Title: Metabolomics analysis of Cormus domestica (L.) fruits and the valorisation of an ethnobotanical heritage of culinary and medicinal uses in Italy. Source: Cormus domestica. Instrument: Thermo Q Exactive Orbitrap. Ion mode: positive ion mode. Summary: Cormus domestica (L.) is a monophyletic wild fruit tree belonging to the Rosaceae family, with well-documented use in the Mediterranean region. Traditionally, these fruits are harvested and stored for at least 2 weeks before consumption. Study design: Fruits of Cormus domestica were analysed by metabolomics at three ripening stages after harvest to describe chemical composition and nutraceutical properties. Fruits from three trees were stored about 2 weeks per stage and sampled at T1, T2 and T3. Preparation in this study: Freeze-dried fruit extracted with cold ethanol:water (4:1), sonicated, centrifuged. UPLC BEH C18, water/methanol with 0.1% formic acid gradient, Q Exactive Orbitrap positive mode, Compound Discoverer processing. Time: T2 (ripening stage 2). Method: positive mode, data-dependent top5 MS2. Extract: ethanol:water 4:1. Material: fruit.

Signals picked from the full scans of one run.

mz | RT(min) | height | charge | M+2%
161.9693 | 0.05 | 1.5e6 | - | -
159.9689 | 0.06 | 2.6e6 | - | -
113.9635 | 0.06 | 2.1e6 | - | -
172.9921 | 0.06 | 1.7e6 | - | -
116.9717 | 0.06 | 1.0e6 | - | -
99.0803 | 0.06 | 1.0e6 | - | -
123.9642 | 0.06 | 6.5e5 | - | -
183.0861 | 0.09 | 3.7e6 | - | -
113.0231 | 0.09 | 1.4e6 | - | -
198.0970 | 0.09 | 1.4e6 | - | -
391.2838 | 0.09 | 8.3e5 | - | -
125.0231 | 0.09 | 7.6e5 | - | -
101.0596 | 0.09 | 7.1e5 | - | -
282.2789 | 0.11 | 2.9e6 | - | -
118.0861 | 0.15 | 6.0e6 | - | -
98.9840 | 0.15 | 8.3e5 | - | -
102.1276 | 0.16 | 3.4e6 | - | -
84.9595 | 0.16 | 2.8e6 | - | -
121.9660 | 0.19 | 1.5e6 | - | -
135.9816 | 0.19 | 7.5e5 | - | -
109.0283 | 0.20 | 1.6e6 | - | -
150.9686 | 0.22 | 4.0e6 | - | -
136.9530 | 0.22 | 1.1e6 | - | -
139.0179 | 0.22 | 9.5e5 | - | -
117.0544 | 0.26 | 2.9e6 | - | -
90.9475 | 0.26 | 6.6e5 | - | -
125.0387 | 0.27 | 2.0e6 | - | -
123.0551 | 0.27 | 1.0e6 | - | -
136.9895 | 0.27 | 6.4e5 | - | -
129.0520 | 0.30 | 4.4e6 | 1 | -
122.0962 | 0.33 | 2.1e6 | - | -
164.9842 | 0.33 | 1.9e6 | - | -
99.0439 | 0.34 | 2.8e6 | - | -
103.0388 | 0.34 | 2.2e6 | - | -
173.9846 | 0.36 | 1.4e6 | - | -
87.0439 | 0.36 | 9.0e5 | - | -
111.0231 | 0.37 | 2.0e6 | - | -
160.0452 | 0.40 | 7.1e6 | - | -
153.0065 | 0.40 | 6.8e6 | - | -
114.0398 | 0.40 | 5.9e6 | - | -
158.0122 | 0.40 | 5.0e6 | - | -
166.9862 | 0.40 | 4.9e6 | - | -
106.9630 | 0.40 | 3.7e6 | - | -
181.0016 | 0.40 | 3.4e6 | - | -
265.0228 | 0.40 | 3.4e6 | - | -
158.9630 | 0.40 | 2.3e6 | - | -
235.0027 | 0.40 | 2.2e6 | - | -
88.9524 | 0.40 | 2.2e6 | - | -
251.0429 | 0.40 | 1.9e6 | - | -
191.0224 | 0.40 | 1.7e6 | - | -
144.9817 | 0.40 | 1.6e6 | - | -
160.9597 | 0.40 | 1.5e6 | - | -
250.9741 | 0.40 | 1.3e6 | - | -
153.0328 | 0.40 | 1.1e6 | - | -
177.0067 | 0.40 | 1.0e6 | - | -
129.0163 | 0.40 | 8.9e5 | - | -
174.9911 | 0.40 | 8.0e5 | - | -
174.9753 | 0.40 | 7.0e5 | - | -
286.9580 | 0.41 | 5.0e6 | - | -
134.9578 | 0.41 | 1.0e6 | - | -
152.9685 | 0.41 | 1.0e6 | - | -
72.0806 | 0.41 | 7.1e5 | - | -
130.0860 | 0.42 | 1.4e6 | - | -
175.1187 | 0.43 | 3.3e6 | - | -
213.0746 | 0.44 | 4.0e6 | - | -
217.0108 | 0.45 | 7.4e6 | - | -
189.0157 | 0.45 | 6.8e6 | - | -
203.0315 | 0.45 | 3.9e6 | - | -
247.0207 | 0.45 | 2.0e6 | - | -
128.0421 | 0.45 | 1.4e6 | - | -
233.0782 | 0.45 | 7.7e5 | - | -
272.1336 | 0.47 | 5.1e6 | - | -
133.0605 | 0.47 | 4.4e6 | - | -
86.0598 | 0.47 | 3.4e6 | - | -
122.0809 | 0.47 | 3.0e6 | - | -
265.0915 | 0.48 | 5.5e6 | - | -
451.1439 | 0.48 | 3.9e6 | - | -
286.0919 | 0.48 | 3.9e6 | - | -
231.0261 | 0.48 | 1.2e6 | - | -
91.4611 | 0.48 | 1.1e6 | - | -
296.1337 | 0.49 | 7.2e6 | - | -
169.0492 | 0.49 | 7.1e6 | - | -
217.1292 | 0.49 | 6.5e6 | - | -
114.0912 | 0.49 | 6.5e6 | - | -
278.1232 | 0.49 | 6.1e6 | - | -
291.1069 | 0.49 | 5.5e6 | - | -
256.0812 | 0.49 | 4.4e6 | - | -
191.1022 | 0.49 | 3.6e6 | - | -
117.0674 | 0.49 | 3.6e6 | - | -
310.1128 | 0.49 | 3.5e6 | - | -
649.2178 | 0.49 | 3.5e6 | - | -
124.0391 | 0.49 | 3.5e6 | - | -
351.0683 | 0.49 | 3.3e6 | - | -
205.1180 | 0.49 | 3.3e6 | - | -
208.1176 | 0.49 | 2.8e6 | - | -
414.1600 | 0.49 | 2.6e6 | - | -
490.1761 | 0.49 | 2.6e6 | - | -
273.0964 | 0.49 | 2.5e6 | - | -
207.0650 | 0.49 | 2.4e6 | - | -
224.1124 | 0.49 | 2.2e6 | - | -
327.1284 | 0.49 | 1.8e6 | - | -
107.0490 | 0.49 | 1.7e6 | - | -
167.0916 | 0.49 | 1.4e6 | - | -
249.0965 | 0.49 | 1.2e6 | - | -
100.0755 | 0.49 | 1.1e6 | - | -
144.1016 | 0.50 | 7.3e6 | - | -
186.0758 | 0.50 | 7.1e6 | - | -
187.0599 | 0.50 | 7.0e6 | - | -
189.1230 | 0.50 | 6.0e6 | - | -
202.1070 | 0.50 | 5.9e6 | - | -
167.0369 | 0.50 | 5.8e6 | - | -
158.0810 | 0.50 | 5.3e6 | - | -
348.0699 | 0.50 | 5.0e6 | - | -
136.0615 | 0.50 | 4.4e6 | - | -
192.0863 | 0.50 | 4.3e6 | - | -
225.0752 | 0.50 | 4.3e6 | - | -
250.0918 | 0.50 | 4.3e6 | - | -
164.0916 | 0.50 | 4.1e6 | - | -
84.0806 | 0.50 | 4.0e6 | - | -
162.1122 | 0.50 | 3.8e6 | - | -
172.0964 | 0.50 | 3.4e6 | - | -
227.0581 | 0.50 | 3.4e6 | - | -
280.1025 | 0.50 | 3.2e6 | - | -
236.1124 | 0.50 | 3.1e6 | - | -
246.0605 | 0.50 | 3.1e6 | - | -
281.0630 | 0.50 | 3.0e6 | - | -
220.0813 | 0.50 | 3.0e6 | - | -
152.0704 | 0.50 | 2.9e6 | - | -
82.0649 | 0.50 | 2.9e6 | - | -
190.1070 | 0.50 | 2.8e6 | - | -
232.1175 | 0.50 | 2.8e6 | - | -
132.0653 | 0.50 | 2.7e6 | - | -
142.0861 | 0.50 | 2.6e6 | - | -
432.1707 | 0.50 | 2.5e6 | - | -
178.1070 | 0.50 | 2.4e6 | - | -
88.0391 | 0.50 | 2.3e6 | - | -
139.0498 | 0.50 | 2.2e6 | - | -
114.0548 | 0.50 | 2.2e6 | - | -
178.0707 | 0.50 | 2.1e6 | - | -
323.0970 | 0.50 | 2.1e6 | - | -
276.1440 | 0.50 | 2.0e6 | - | -
335.0734 | 0.50 | 2.0e6 | - | -
215.0312 | 0.50 | 1.9e6 | - | -
194.1020 | 0.50 | 1.8e6 | - | -
370.1701 | 0.50 | 1.8e6 | - | -
386.1655 | 0.50 | 1.8e6 | - | -
216.0865 | 0.50 | 1.8e6 | - | -
137.0596 | 0.50 | 1.8e6 | - | -
248.1125 | 0.50 | 1.6e6 | - | -
321.1171 | 0.50 | 1.6e6 | - | -
243.0262 | 0.50 | 1.5e6 | - | -
310.1492 | 0.50 | 1.4e6 | - | -
211.0267 | 0.50 | 1.3e6 | - | -
337.1119 | 0.50 | 1.3e6 | - | -
264.1076 | 0.50 | 1.2e6 | - | -
173.0554 | 0.50 | 9.1e5 | - | -
504.1918 | 0.51 | 6.7e6 | - | -
151.0387 | 0.51 | 6.7e6 | - | -
280.1387 | 0.51 | 6.6e6 | - | -
153.0754 | 0.51 | 6.0e6 | - | -
193.0493 | 0.51 | 6.0e6 | - | -
153.0543 | 0.51 | 5.6e6 | - | -
300.1651 | 0.51 | 5.1e6 | - | -
123.0438 | 0.51 | 4.8e6 | - | -
243.0859 | 0.51 | 4.6e6 | - | -
234.0968 | 0.51 | 4.6e6 | - | -
274.0918 | 0.51 | 4.5e6 | - | -
105.0545 | 0.51 | 4.3e6 | - | -
223.0808 | 0.51 | 4.3e6 | - | -
112.9996 | 0.51 | 4.1e6 | - | -
144.0652 | 0.51 | 3.9e6 | - | -
191.0547 | 0.51 | 3.4e6 | - | -
143.0700 | 0.51 | 3.1e6 | - | -
202.0706 | 0.51 | 2.9e6 | - | -
125.0595 | 0.51 | 2.8e6 | - | -
201.0755 | 0.51 | 2.8e6 | - | -
235.0597 | 0.51 | 2.7e6 | - | -
135.0438 | 0.51 | 2.6e6 | - | -
262.1282 | 0.51 | 2.6e6 | - | -
70.0367 | 0.51 | 2.5e6 | - | -
168.0652 | 0.51 | 2.4e6 | - | -
131.0102 | 0.51 | 2.3e6 | - | -
225.0155 | 0.51 | 2.1e6 | - | -
102.0547 | 0.51 | 2.0e6 | - | -
126.0547 | 0.51 | 1.9e6 | - | -
250.1281 | 0.51 | 1.9e6 | - | -
339.1287 | 0.51 | 1.8e6 | - | -
324.1286 | 0.51 | 1.6e6 | - | -
195.0051 | 0.51 | 1.5e6 | - | -
251.0756 | 0.51 | 1.5e6 | - | -
201.0519 | 0.51 | 1.4e6 | - | -
173.0208 | 0.51 | 1.4e6 | - | -
291.0472 | 0.51 | 1.4e6 | - | -
230.1019 | 0.51 | 1.3e6 | - | -
252.0533 | 0.51 | 1.2e6 | - | -
197.0805 | 0.51 | 1.2e6 | - | -
227.0910 | 0.51 | 1.1e6 | - | -
156.0652 | 0.51 | 1.1e6 | - | -
255.0860 | 0.51 | 1.0e6 | - | -
151.0963 | 0.51 | 9.8e5 | - | -
